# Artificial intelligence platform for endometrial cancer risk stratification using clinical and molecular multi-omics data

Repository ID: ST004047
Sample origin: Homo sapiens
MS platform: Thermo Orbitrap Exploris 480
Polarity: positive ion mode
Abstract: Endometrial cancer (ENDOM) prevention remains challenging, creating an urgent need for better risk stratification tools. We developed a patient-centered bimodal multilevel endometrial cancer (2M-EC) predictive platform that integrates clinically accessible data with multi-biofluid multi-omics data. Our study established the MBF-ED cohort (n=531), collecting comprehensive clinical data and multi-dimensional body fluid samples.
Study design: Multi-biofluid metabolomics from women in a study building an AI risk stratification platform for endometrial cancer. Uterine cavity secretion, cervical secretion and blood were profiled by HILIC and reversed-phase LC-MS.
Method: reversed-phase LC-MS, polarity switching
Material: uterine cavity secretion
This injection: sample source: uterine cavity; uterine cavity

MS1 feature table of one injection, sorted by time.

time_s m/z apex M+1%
437 557.366 6.8e5 -
437 325.201 6.0e5 -
438 526.258 2.2e6 32
438 548.240 9.5e5 -
438 513.339 6.9e5 -
439 600.468 6.9e5 -
439 732.547 6.1e5 51
439 688.520 5.1e5 -
439 209.117 1.9e6 -
439 285.204 1.6e6 -
439 508.385 9.4e5 30
439 263.222 8.1e5 -
439 644.493 7.8e5 -
439 251.128 5.8e5 -
439 716.553 5.0e5 -
440 282.279 8.1e6 21
440 300.290 1.6e6 28
440 313.102 8.9e5 -
440 335.084 5.8e5 -
441 221.117 2.8e6 -
441 354.227 1.6e6 24
441 277.180 1.2e6 -
441 175.112 1.2e6 -
441 85.028 9.1e5 -
441 203.107 6.1e5 -
441 294.206 6.0e5 -
441 359.183 5.9e5 -
441 313.141 5.1e5 -
441 241.178 1.5e6 -
441 464.358 6.3e5 -
442 336.251 1.4e6 20
442 469.313 8.0e5 -
442 340.357 5.2e5 -
443 480.212 7.3e5 33
443 425.287 5.7e5 -
443 198.185 5.3e5 -
443 647.445 5.3e5 83
443 437.374 9.8e5 30
443 477.366 6.4e5 -
444 625.431 1.0e6 45
444 451.172 9.2e5 25
444 438.321 7.6e5 29
444 381.261 6.4e5 -
444 250.178 5.2e5 -
445 330.337 7.6e6 21
445 284.331 2.1e6 16
445 603.419 1.2e6 79
445 295.227 1.1e6 21
445 277.217 8.0e5 -
445 540.366 2.7e6 26
445 562.348 9.9e5 36
446 396.311 2.9e6 24
446 581.405 1.9e6 61
446 327.078 6.6e5 -
446 1110.571 5.1e5 -
447 414.321 1.0e6 -
447 104.107 5.2e6 -
447 559.392 3.0e6 46
447 414.300 1.7e6 33
447 338.267 1.5e6 -
447 464.283 1.1e6 33
447 222.149 9.4e5 -
447 472.303 9.2e5 -
447 558.421 6.3e5 -
447 435.178 6.2e5 -
447 494.286 5.6e5 -
448 90.091 3.6e6 -
448 309.206 1.0e6 -
448 1110.287 7.9e5 -
448 298.274 6.4e5 -
449 277.110 5.3e6 15
449 76.076 4.2e6 6
449 537.379 3.8e6 61
449 317.157 1.9e6 -
449 579.121 1.4e6 32
449 302.269 1.3e6 25
449 179.074 1.3e6 -
449 337.235 6.0e5 -
449 557.139 5.8e5 -
449 279.232 5.4e5 -
449 318.300 2.2e6 21
449 286.311 1.3e6 -
449 336.251 1.2e6 -
449 253.129 7.5e5 -
449 296.258 6.1e5 -
450 515.366 5.0e6 57
450 72.081 4.3e6 -
450 335.219 1.4e6 19
450 506.853 7.5e5 -
450 514.395 6.7e5 -
451 326.378 8.7e6 25
451 399.216 1.5e6 27
451 457.269 1.1e6 -
451 118.128 5.5e5 -
451 493.353 6.2e6 55
451 484.840 1.2e6 50
451 968.672 1.2e6 45
451 356.352 7.1e5 -
451 470.369 6.5e5 -
451 495.831 5.3e5 -
452 388.022 5.6e5 -
452 215.102 5.1e5 -
453 471.340 8.0e6 43
453 462.827 2.2e6 41
453 924.646 1.8e6 50
453 307.227 1.8e6 25
453 402.358 1.4e6 28
453 221.117 1.0e6 -
453 347.219 9.6e5 -
453 473.818 6.9e5 44
453 325.237 6.8e5 -
453 420.311 5.8e5 -
453 294.243 5.6e5 -
453 132.133 5.4e5 -
453 278.248 5.0e5 -
453 242.284 9.4e5 -
453 466.400 7.0e5 60
453 426.342 5.1e5 -
454 449.327 7.5e6 48
454 880.620 3.8e6 51
454 440.814 3.2e6 33
454 885.576 6.7e5 -
455 72.081 4.8e6 -
455 332.316 3.9e6 21
455 90.091 3.8e6 -
455 223.064 1.2e6 -
455 337.075 6.7e5 -
455 451.804 6.1e5 57
455 836.594 7.5e6 41
455 427.314 7.5e6 40
455 76.076 4.0e6 -
455 418.801 3.7e6 41
455 323.159 3.1e6 23
455 455.254 2.3e6 23
455 397.201 1.6e6 20
455 263.201 1.3e6 -
455 119.086 1.2e6 -
455 841.549 1.2e6 39
455 101.120 1.2e6 -
455 440.337 9.7e5 -
455 83.060 6.7e5 -
455 725.818 6.2e5 37
455 446.326 5.6e5 -
455 429.792 5.6e5 59
455 303.174 5.3e5 -
455 281.138 5.2e5 -
455 291.196 5.2e5 -
455 419.182 5.1e5 -
456 413.196 1.3e6 -
456 445.340 1.0e6 26
456 117.139 9.3e5 -
456 423.358 8.7e5 40
456 711.811 6.1e5 -
456 315.099 5.1e5 -
457 98.984 3.3e6 -
457 711.476 1.0e6 -
457 538.116 6.2e5 -
457 407.778 5.4e5 -
457 405.301 3.4e6 42
457 396.788 3.1e6 40
457 797.523 1.8e6 43
457 696.467 1.5e6 118
457 283.105 1.5e6 -
458 681.792 2.1e6 124
459 235.169 3.9e6 -
459 753.496 2.4e6 46
459 83.172 7.5e5 -
459 366.041 7.4e5 -
459 464.337 6.7e5 -
459 394.293 5.2e5 -
459 769.471 5.1e5 -
459 90.091 3.7e6 -
459 667.116 3.1e6 138
459 249.185 2.1e6 -
459 1049.575 5.1e5 -
460 652.440 5.0e6 95
460 142.159 2.9e6 -
460 280.137 6.4e5 -
460 725.444 5.8e5 -
461 637.765 6.0e6 113
461 709.470 3.9e6 43
461 107.967 2.2e6 -
461 422.326 1.4e6 43
461 687.488 1.1e6 -
461 78.280 1.1e6 -
461 656.440 9.6e5 40
461 947.631 8.7e5 138
461 130.159 7.1e5 -
461 384.322 5.2e5 -
461 752.514 5.2e5 -
461 1049.324 5.1e5 -
461 491.231 8.5e6 29
461 455.159 3.0e6 33
461 450.204 1.0e6 -
461 624.740 6.8e5 100
461 416.316 6.6e5 -
461 639.415 5.5e5 109
462 623.090 8.1e6 93
462 634.427 1.3e6 73
462 925.617 1.1e6 108
